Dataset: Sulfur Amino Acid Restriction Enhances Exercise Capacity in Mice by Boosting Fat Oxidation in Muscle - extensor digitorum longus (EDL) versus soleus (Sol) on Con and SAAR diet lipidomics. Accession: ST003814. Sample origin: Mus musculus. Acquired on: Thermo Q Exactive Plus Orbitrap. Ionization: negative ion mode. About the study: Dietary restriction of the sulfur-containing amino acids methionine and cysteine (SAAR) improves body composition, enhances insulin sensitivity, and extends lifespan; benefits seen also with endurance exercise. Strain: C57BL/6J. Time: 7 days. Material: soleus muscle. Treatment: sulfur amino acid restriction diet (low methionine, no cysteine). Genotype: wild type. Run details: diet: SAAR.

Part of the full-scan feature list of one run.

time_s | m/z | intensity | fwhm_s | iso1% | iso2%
857 | 822.524 | 1.7e5 | 6 | - | -
857 | 353.269 | 1.5e5 | 8 | - | -
857 | 832.320 | 1.5e5 | 15 | - | -
857 | 849.384 | 1.4e5 | 6 | - | -
857 | 889.577 | 1.3e5 | 8 | - | -
859 | 593.442 | 1.1e6 | 10 | 37 | -
859 | 661.614 | 9.0e5 | 14 | 53 | -
859 | 589.557 | 3.5e5 | 11 | 35 | -
859 | 846.526 | 3.4e5 | 11 | - | -
859 | 969.609 | 2.6e5 | 12 | 81 | -
859 | 291.160 | 2.2e5 | 10 | - | -
859 | 421.329 | 2.1e5 | 8 | - | -
859 | 719.617 | 1.6e5 | 18 | - | -
859 | 721.670 | 1.6e5 | 12 | - | -
859 | 247.170 | 1.5e5 | 10 | - | -
860 | 815.627 | 4.0e5 | 10 | 46 | 49
860 | 559.437 | 2.9e5 | 14 | - | -
860 | 932.598 | 2.0e5 | 15 | - | -
860 | 742.668 | 1.9e5 | 10 | - | -
860 | 567.498 | 1.8e5 | 12 | - | -
860 | 683.606 | 1.5e5 | 8 | - | -
861 | 411.384 | 1.6e5 | 10 | - | -
861 | 627.549 | 1.5e5 | 7 | - | -
861 | 564.545 | 1.4e5 | 18 | - | -
861 | 587.526 | 1.4e5 | 24 | - | -
863 | 802.595 | 9.9e5 | 12 | 43 | -
863 | 587.385 | 6.0e5 | 7 | 54 | -
863 | 607.604 | 2.1e5 | 12 | - | -
863 | 637.470 | 2.1e5 | 12 | - | -
863 | 707.656 | 1.5e5 | 24 | - | -
863 | 720.657 | 1.5e5 | 14 | - | -
864 | 744.555 | 1.2e6 | 12 | 53 | -
864 | 804.577 | 1.0e6 | 11 | 61 | -
864 | 817.855 | 7.9e5 | 11 | 56 | -
864 | 821.564 | 6.9e5 | 14 | 56 | 22
864 | 791.626 | 5.8e5 | 11 | - | -
864 | 365.342 | 3.9e5 | 12 | - | -
864 | 563.468 | 3.6e5 | 8 | - | -
864 | 819.310 | 2.3e5 | 10 | - | -
864 | 734.514 | 1.8e5 | 11 | - | -
866 | 819.350 | 7.4e5 | 11 | 48 | -
866 | 786.281 | 6.4e5 | 8 | 99 | -
866 | 635.599 | 5.1e5 | 8 | 45 | -
866 | 680.318 | 4.1e5 | 8 | 30 | -
866 | 904.608 | 3.2e5 | 14 | 57 | -
866 | 802.541 | 2.8e5 | 8 | - | -
866 | 749.669 | 2.4e5 | 10 | - | -
866 | 639.483 | 2.3e5 | 10 | 48 | -
866 | 775.545 | 2.0e5 | 10 | - | -
866 | 793.630 | 1.9e5 | 8 | - | -
866 | 725.639 | 1.7e5 | 25 | - | -
866 | 721.644 | 1.5e5 | 22 | - | -
866 | 717.573 | 1.4e5 | 30 | - | -
866 | 292.025 | 1.3e5 | 11 | - | -
867 | 826.593 | 9.7e5 | 15 | 54 | -
867 | 550.390 | 6.7e5 | 10 | 46 | -
867 | 792.546 | 6.3e5 | 11 | 28 | -
867 | 856.610 | 2.5e5 | 8 | 58 | -
867 | 787.285 | 1.8e5 | 7 | - | -
867 | 553.403 | 1.4e5 | 11 | - | -
867 | 794.329 | 1.4e5 | 7 | - | -
868 | 787.617 | 4.3e5 | 11 | - | -
868 | 273.135 | 3.5e5 | 11 | - | -
868 | 441.250 | 2.5e5 | 7 | - | -
868 | 442.405 | 1.6e5 | 6 | - | -
870 | 381.229 | 5.0e5 | 10 | - | -
870 | 858.525 | 3.2e5 | 8 | - | -
870 | 302.987 | 2.3e5 | 7 | - | -
870 | 595.543 | 1.8e5 | 7 | - | -
870 | 537.326 | 1.5e5 | 7 | - | -
871 | 876.609 | 1.2e6 | 11 | 53 | -
871 | 803.630 | 9.2e5 | 10 | 39 | -
871 | 691.663 | 3.4e5 | 12 | 61 | -
871 | 975.494 | 2.5e5 | 8 | - | -
871 | 479.447 | 2.5e5 | 12 | - | -
871 | 439.379 | 1.8e5 | 7 | - | -
871 | 254.986 | 1.5e5 | 8 | - | -
871 | 663.969 | 1.4e5 | 33 | - | -
871 | 965.759 | 1.4e5 | 6 | - | -
872 | 728.523 | 1.1e6 | 10 | 51 | -
872 | 747.175 | 9.3e5 | 14 | - | -
872 | 220.147 | 7.3e5 | 12 | 16 | -
872 | 629.458 | 7.2e5 | 17 | 52 | -
872 | 449.255 | 6.2e5 | 12 | - | -
872 | 862.595 | 4.8e5 | 12 | 60 | -
872 | 615.440 | 4.3e5 | 7 | - | -
872 | 503.264 | 3.9e5 | 7 | - | -
872 | 223.028 | 2.5e5 | 12 | - | -
872 | 299.202 | 2.1e5 | 15 | - | -
872 | 481.426 | 2.1e5 | 7 | - | -
872 | 760.525 | 2.1e5 | 17 | - | -
872 | 698.605 | 2.0e5 | 10 | - | -
872 | 755.472 | 2.0e5 | 11 | - | -
872 | 704.020 | 1.8e5 | 26 | - | -
872 | 337.205 | 1.6e5 | 4 | - | -
872 | 493.462 | 1.6e5 | 17 | - | -
872 | 249.150 | 1.5e5 | 19 | - | -
872 | 744.593 | 1.5e5 | 6 | - | -
872 | 525.248 | 1.5e5 | 6 | - | -
872 | 693.552 | 1.4e5 | 25 | - | -
872 | 436.206 | 1.3e5 | 8 | - | -
874 | 914.531 | 1.0e6 | 8 | 47 | -
874 | 704.299 | 8.2e5 | 11 | 32 | -
874 | 942.567 | 7.0e5 | 8 | 54 | -
874 | 423.027 | 6.1e5 | 11 | - | -
874 | 605.588 | 5.5e5 | 8 | 42 | -
874 | 717.679 | 5.0e5 | 11 | - | -
874 | 809.511 | 4.8e5 | 8 | - | -
874 | 309.174 | 4.2e5 | 10 | - | -
874 | 746.881 | 4.2e5 | 7 | - | -
874 | 253.217 | 3.9e5 | 17 | - | -
874 | 780.333 | 3.8e5 | 10 | - | -
874 | 227.202 | 3.7e5 | 11 | - | -
874 | 906.630 | 3.7e5 | 4 | - | -
874 | 282.252 | 3.5e5 | 24 | - | -
874 | 804.517 | 3.3e5 | 6 | - | -
874 | 918.625 | 3.2e5 | 8 | 82 | -
874 | 395.244 | 3.1e5 | 14 | - | -
874 | 279.164 | 3.1e5 | 7 | - | -
874 | 658.294 | 2.8e5 | 10 | - | -
874 | 886.509 | 2.8e5 | 7 | - | -
874 | 241.217 | 2.7e5 | 12 | - | -
874 | 927.615 | 2.6e5 | 6 | - | -
874 | 598.274 | 2.6e5 | 10 | - | -
874 | 578.268 | 2.5e5 | 10 | - | -
874 | 749.184 | 2.2e5 | 11 | - | -
874 | 603.441 | 2.0e5 | 8 | - | -
874 | 215.092 | 1.7e5 | 21 | - | -
874 | 627.443 | 1.7e5 | 7 | - | -
874 | 515.389 | 1.7e5 | 12 | - | -
874 | 213.149 | 1.6e5 | 21 | - | -
874 | 790.630 | 1.5e5 | 10 | - | -
875 | 717.702 | 1.2e6 | 15 | 31 | -
875 | 747.145 | 7.7e5 | 10 | - | -
875 | 473.282 | 6.0e5 | 11 | 36 | -
875 | 768.542 | 2.7e5 | 8 | - | -
875 | 828.615 | 2.7e5 | 11 | - | -
875 | 817.308 | 2.3e5 | 12 | - | -
875 | 453.395 | 2.2e5 | 6 | - | -
875 | 353.200 | 2.1e5 | 11 | - | -
875 | 638.287 | 1.8e5 | 10 | - | -
875 | 321.210 | 1.7e5 | 7 | - | -
875 | 436.283 | 1.4e5 | 6 | - | -
877 | 572.481 | 1.0e6 | 7 | 30 | 24
877 | 718.940 | 9.4e5 | 17 | 47 | -
877 | 806.595 | 7.3e5 | 7 | 43 | -
877 | 599.502 | 6.0e5 | 6 | 31 | -
877 | 411.384 | 2.8e5 | 11 | - | -
877 | 896.584 | 2.5e5 | 17 | - | -
877 | 303.233 | 2.1e5 | 8 | - | -
877 | 846.569 | 2.1e5 | 8 | - | -
877 | 271.228 | 1.9e5 | 21 | - | -
877 | 625.425 | 1.3e5 | 6 | - | -
878 | 802.538 | 1.2e6 | 11 | 54 | -
878 | 294.179 | 1.9e5 | 25 | - | -
878 | 677.984 | 1.7e5 | 39 | - | -
878 | 679.981 | 1.5e5 | 25 | - | -
879 | 878.592 | 1.2e6 | 14 | 67 | -
879 | 776.580 | 6.9e5 | 12 | 50 | -
881 | 536.504 | 4.4e5 | 12 | 45 | -
881 | 721.671 | 3.9e5 | 17 | 51 | -
882 | 550.390 | 6.6e5 | 10 | 41 | -
882 | 292.025 | 1.8e5 | 11 | - | -
884 | 794.568 | 2.7e5 | 8 | - | -
884 | 561.326 | 2.6e5 | 19 | 54 | -
884 | 686.514 | 1.9e5 | 10 | - | -
885 | 486.055 | 4.1e5 | 8 | 24 | 82
885 | 561.453 | 4.0e5 | 11 | - | -
885 | 449.436 | 3.6e5 | 12 | 38 | -
885 | 649.614 | 2.5e5 | 11 | - | -
885 | 735.686 | 2.0e5 | 14 | - | -
885 | 453.395 | 1.6e5 | 11 | - | -
886 | 778.596 | 8.1e5 | 12 | 52 | 20
886 | 770.569 | 4.5e5 | 18 | 49 | -
886 | 745.609 | 3.6e5 | 11 | - | -
886 | 904.284 | 1.6e5 | 8 | - | -
886 | 804.293 | 1.4e5 | 12 | - | -
886 | 761.703 | 1.4e5 | 12 | - | -
886 | 835.739 | 1.3e5 | 11 | - | -
886 | 846.405 | 1.3e5 | 8 | - | -
888 | 975.613 | 8.3e5 | 17 | - | -
888 | 621.474 | 6.3e5 | 10 | 33 | -
888 | 926.608 | 5.1e5 | 8 | 49 | -
888 | 381.229 | 4.0e5 | 10 | 28 | -
888 | 691.662 | 2.7e5 | 14 | - | -
888 | 441.250 | 2.2e5 | 8 | - | -
888 | 872.580 | 2.0e5 | 10 | 52 | -
888 | 867.660 | 1.9e5 | 7 | - | -
888 | 787.620 | 1.4e5 | 8 | 65 | -
888 | 696.634 | 1.3e5 | 12 | - | -
889 | 832.607 | 1.3e6 | 8 | 56 | 13
889 | 720.355 | 6.3e5 | 10 | 40 | -
889 | 369.301 | 6.3e5 | 10 | 25 | -
889 | 950.609 | 4.5e5 | 7 | 44 | -
889 | 728.355 | 3.9e5 | 10 | 42 | -
889 | 551.341 | 3.1e5 | 15 | 43 | -
889 | 707.656 | 2.9e5 | 11 | 54 | -
889 | 718.612 | 2.7e5 | 10 | - | -
889 | 840.554 | 2.7e5 | 12 | 62 | -
889 | 854.592 | 2.5e5 | 10 | 66 | -
889 | 847.577 | 2.3e5 | 8 | 70 | -
889 | 535.355 | 2.0e5 | 11 | - | -
889 | 495.442 | 1.8e5 | 10 | - | -
889 | 671.575 | 1.7e5 | 15 | - | -
889 | 521.494 | 1.6e5 | 7 | - | -
889 | 509.493 | 1.4e5 | 11 | - | -
890 | 802.595 | 5.7e5 | 7 | 41 | -
890 | 797.603 | 4.1e5 | 11 | - | -
890 | 751.694 | 1.7e5 | 17 | 40 | -
890 | 799.690 | 1.7e5 | 10 | - | -
890 | 493.462 | 1.6e5 | 12 | - | -
890 | 563.431 | 1.5e5 | 7 | - | -
890 | 819.744 | 1.3e5 | 50 | - | -
892 | 804.611 | 9.9e5 | 15 | 57 | 12
892 | 647.488 | 3.4e5 | 10 | 40 | -
892 | 597.474 | 2.2e5 | 14 | - | -
892 | 705.677 | 2.1e5 | 10 | 35 | -
892 | 824.624 | 1.9e5 | 6 | - | -
892 | 891.640 | 1.6e5 | 7 | - | -
892 | 930.535 | 1.6e5 | 10 | - | -
893 | 220.147 | 4.3e5 | 19 | 11 | -
893 | 619.603 | 2.9e5 | 40 | 44 | -
893 | 689.646 | 2.8e5 | 22 | - | -
893 | 975.716 | 2.8e5 | 18 | 66 | -
893 | 966.420 | 2.7e5 | 12 | - | -
893 | 598.497 | 2.6e5 | 8 | - | -
893 | 965.421 | 2.0e5 | 10 | - | -
893 | 562.520 | 2.0e5 | 6 | - | -
893 | 627.304 | 1.8e5 | 7 | - | -
895 | 890.465 | 1.1e6 | 12 | 68 | 23
895 | 625.517 | 7.6e5 | 10 | 35 | -
895 | 525.415 | 4.0e5 | 8 | 32 | -
895 | 845.460 | 3.2e5 | 8 | 57 | 59
895 | 968.419 | 3.1e5 | 14 | 49 | 54
895 | 807.706 | 1.4e5 | 25 | - | -
895 | 788.415 | 1.4e5 | 10 | - | -
896 | 789.856 | 1.1e6 | 11 | - | -
896 | 890.592 | 8.5e5 | 10 | 61 | -
896 | 674.512 | 7.1e5 | 19 | 37 | -
896 | 503.265 | 4.2e5 | 10 | 33 | -
896 | 449.254 | 3.2e5 | 14 | 18 | -
896 | 847.603 | 2.7e5 | 8 | - | -
896 | 700.356 | 2.6e5 | 10 | - | -
896 | 892.651 | 2.2e5 | 6 | - | -
896 | 904.606 | 2.0e5 | 11 | - | -
896 | 970.600 | 1.8e5 | 8 | - | -
896 | 531.441 | 1.8e5 | 10 | - | -
896 | 679.627 | 1.5e5 | 22 | - | -
897 | 327.233 | 4.8e5 | 19 | 32 | -
897 | 598.542 | 3.2e5 | 17 | 49 | -
897 | 798.544 | 1.7e5 | 10 | - | -
897 | 962.418 | 1.6e5 | 11 | - | -
897 | 636.637 | 1.4e5 | 11 | - | -
899 | 924.549 | 3.6e5 | 7 | 57 | -
899 | 463.452 | 3.3e5 | 10 | - | -
899 | 774.636 | 3.2e5 | 25 | - | -
899 | 829.536 | 2.4e5 | 14 | - | -
899 | 967.420 | 2.2e5 | 10 | - | -
899 | 789.573 | 1.6e5 | 10 | - | -
899 | 353.200 | 1.5e5 | 15 | - | -
899 | 673.336 | 1.3e5 | 8 | - | -
900 | 767.219 | 3.2e5 | 14 | 52 | -
900 | 732.333 | 3.1e5 | 7 | - | -
900 | 713.292 | 2.9e5 | 8 | - | -
900 | 515.389 | 2.9e5 | 10 | - | -
900 | 798.601 | 2.5e5 | 12 | - | -
900 | 686.270 | 1.9e5 | 10 | - | -
900 | 866.467 | 1.5e5 | 12 | - | -
900 | 505.405 | 1.4e5 | 43 | - | -
902 | 710.315 | 8.8e5 | 11 | 36 | -
902 | 736.532 | 5.1e5 | 11 | 39 | -
902 | 603.572 | 4.6e5 | 8 | 41 | -
902 | 833.612 | 4.1e5 | 8 | 50 | -
902 | 775.616 | 4.0e5 | 32 | 53 | -
902 | 765.850 | 2.4e5 | 10 | - | -
902 | 645.542 | 1.8e5 | 11 | - | -
902 | 760.294 | 1.6e5 | 22 | - | -
902 | 737.668 | 1.5e5 | 26 | - | -
902 | 805.727 | 1.5e5 | 36 | - | -
903 | 571.497 | 1.3e6 | 10 | 39 | 32
903 | 762.634 | 8.2e5 | 25 | - | -
903 | 806.591 | 5.3e5 | 8 | 45 | 41
903 | 772.666 | 4.3e5 | 49 | 34 | -
903 | 642.569 | 3.8e5 | 10 | - | -
903 | 535.521 | 3.8e5 | 10 | - | -
903 | 746.640 | 3.3e5 | 46 | - | -
903 | 730.538 | 3.0e5 | 11 | - | -
903 | 788.662 | 2.2e5 | 24 | - | -
903 | 303.233 | 1.9e5 | 15 | - | -
903 | 712.530 | 1.7e5 | 10 | - | -
903 | 831.554 | 1.6e5 | 12 | - | -
903 | 549.525 | 1.6e5 | 39 | - | -
903 | 758.945 | 1.5e5 | 18 | - | -
903 | 298.156 | 1.4e5 | 14 | - | -
903 | 995.785 | 1.3e5 | 10 | - | -
903 | 455.247 | 1.3e5 | 8 | - | -
904 | 695.505 | 5.9e5 | 10 | 57 | -
904 | 848.542 | 5.5e5 | 12 | 55 | -
904 | 671.490 | 5.2e5 | 8 | 40 | -
904 | 818.306 | 2.6e5 | 11 | - | -
904 | 770.616 | 2.2e5 | 12 | - | -
904 | 824.540 | 2.1e5 | 12 | 50 | -
904 | 581.527 | 2.0e5 | 10 | - | -
904 | 339.327 | 2.0e5 | 88 | - | -
904 | 697.588 | 1.9e5 | 11 | - | -
904 | 815.601 | 1.6e5 | 18 | - | -
904 | 541.520 | 1.6e5 | 25 | - | -
904 | 529.426 | 1.5e5 | 8 | - | -
904 | 787.621 | 1.4e5 | 31 | - | -
904 | 914.328 | 1.4e5 | 10 | - | -
906 | 830.633 | 6.8e5 | 17 | 65 | 17
906 | 808.278 | 6.1e5 | 11 | 29 | 34
906 | 613.516 | 4.5e5 | 7 | 42 | -
906 | 902.611 | 2.7e5 | 10 | - | -
906 | 683.595 | 2.3e5 | 43 | - | -
906 | 777.697 | 1.9e5 | 29 | - | -
906 | 786.546 | 1.8e5 | 11 | - | -
906 | 460.330 | 1.7e5 | 32 | - | -
906 | 577.447 | 1.3e5 | 18 | - | -
907 | 835.298 | 4.9e5 | 10 | 35 | -
907 | 761.702 | 2.9e5 | 22 | - | -
907 | 631.605 | 2.5e5 | 17 | - | -
907 | 586.497 | 2.4e5 | 10 | - | -
907 | 952.626 | 2.3e5 | 8 | - | -
907 | 818.593 | 1.8e5 | 17 | - | -
907 | 587.501 | 1.5e5 | 8 | - | -
908 | 673.505 | 9.5e5 | 11 | - | -
908 | 703.661 | 8.9e5 | 12 | 44 | -
908 | 976.625 | 5.6e5 | 11 | 58 | -
908 | 870.579 | 4.6e5 | 7 | 52 | -
908 | 782.531 | 4.1e5 | 10 | 50 | -
908 | 803.614 | 1.7e5 | 29 | - | -
908 | 988.626 | 1.5e5 | 10 | - | -
910 | 599.318 | 1.1e6 | 10 | 42 | 49
910 | 882.621 | 8.2e5 | 10 | 57 | -
910 | 493.250 | 7.3e5 | 7 | 34 | -
910 | 699.618 | 6.0e5 | 22 | - | -
910 | 626.338 | 5.9e5 | 11 | 40 | -
910 | 852.612 | 4.2e5 | 11 | 34 | -
910 | 828.613 | 3.5e5 | 10 | 41 | -
910 | 857.593 | 2.1e5 | 35 | - | -
910 | 649.650 | 1.9e5 | 12 | 48 | -
911 | 493.266 | 6.2e5 | 10 | 29 | -
911 | 617.457 | 2.0e5 | 10 | - | -
911 | 645.346 | 1.9e5 | 8 | - | -
911 | 677.334 | 1.8e5 | 7 | - | -
911 | 693.387 | 1.8e5 | 7 | - | -
911 | 897.596 | 1.7e5 | 10 | 66 | -
911 | 632.606 | 1.4e5 | 10 | - | -
911 | 580.396 | 1.3e5 | 35 | - | -
913 | 622.477 | 6.0e5 | 19 | - | -
913 | 832.608 | 4.8e5 | 11 | - | -
913 | 780.514 | 3.0e5 | 10 | 63 | -
913 | 845.844 | 2.9e5 | 7 | - | -
913 | 291.160 | 2.1e5 | 8 | - | -
913 | 751.577 | 2.1e5 | 21 | - | -
913 | 247.170 | 2.1e5 | 10 | - | -
913 | 669.597 | 1.5e5 | 8 | - | -
913 | 801.562 | 1.4e5 | 6 | - | -
914 | 683.195 | 6.0e5 | 10 | 42 | 66
914 | 849.596 | 5.7e5 | 10 | 58 | 18
914 | 819.659 | 4.5e5 | 10 | 63 | -
914 | 772.585 | 3.8e5 | 8 | - | -
914 | 605.588 | 2.9e5 | 14 | 46 | -
914 | 918.623 | 2.6e5 | 10 | 66 | -
914 | 850.557 | 2.3e5 | 7 | - | -
914 | 629.130 | 1.9e5 | 7 | - | -
915 | 697.506 | 1.2e6 | 11 | 47 | 14
915 | 808.545 | 4.0e5 | 18 | - | -
915 | 677.646 | 3.7e5 | 12 | 35 | -
915 | 854.626 | 3.4e5 | 21 | 46 | -
915 | 509.457 | 3.0e5 | 37 | 31 | -
915 | 627.132 | 2.9e5 | 11 | - | -
915 | 847.423 | 2.6e5 | 11 | - | -
915 | 845.632 | 2.0e5 | 6 | - | -
915 | 856.653 | 1.6e5 | 10 | - | -
915 | 723.543 | 1.5e5 | 15 | - | -
915 | 301.217 | 1.3e5 | 37 | - | -
917 | 814.641 | 5.0e5 | 8 | 53 | -
917 | 886.557 | 4.6e5 | 11 | 49 | -
917 | 951.677 | 2.8e5 | 11 | 60 | -
917 | 863.686 | 2.3e5 | 10 | 51 | -
918 | 717.676 | 2.0e5 | 15 | - | -
918 | 795.633 | 1.8e5 | 10 | - | -
918 | 696.636 | 1.7e5 | 33 | - | -
920 | 756.556 | 1.1e6 | 11 | 39 | 9
920 | 437.436 | 8.0e5 | 29 | 36 | -
920 | 837.541 | 5.8e5 | 10 | 59 | -
920 | 745.609 | 5.6e5 | 28 | - | -
920 | 787.656 | 5.0e5 | 14 | 53 | -
920 | 733.708 | 4.6e5 | 12 | 60 | -
920 | 555.536 | 4.2e5 | 37 | 46 | -
920 | 625.460 | 4.0e5 | 8 | 44 | -
920 | 757.611 | 4.0e5 | 17 | 62 | -
920 | 776.239 | 3.3e5 | 10 | - | -
920 | 793.269 | 2.6e5 | 14 | - | -
920 | 605.458 | 2.4e5 | 18 | 48 | -
920 | 817.616 | 2.3e5 | 6 | - | -
920 | 874.471 | 2.1e5 | 7 | - | -
920 | 652.480 | 2.0e5 | 6 | - | -
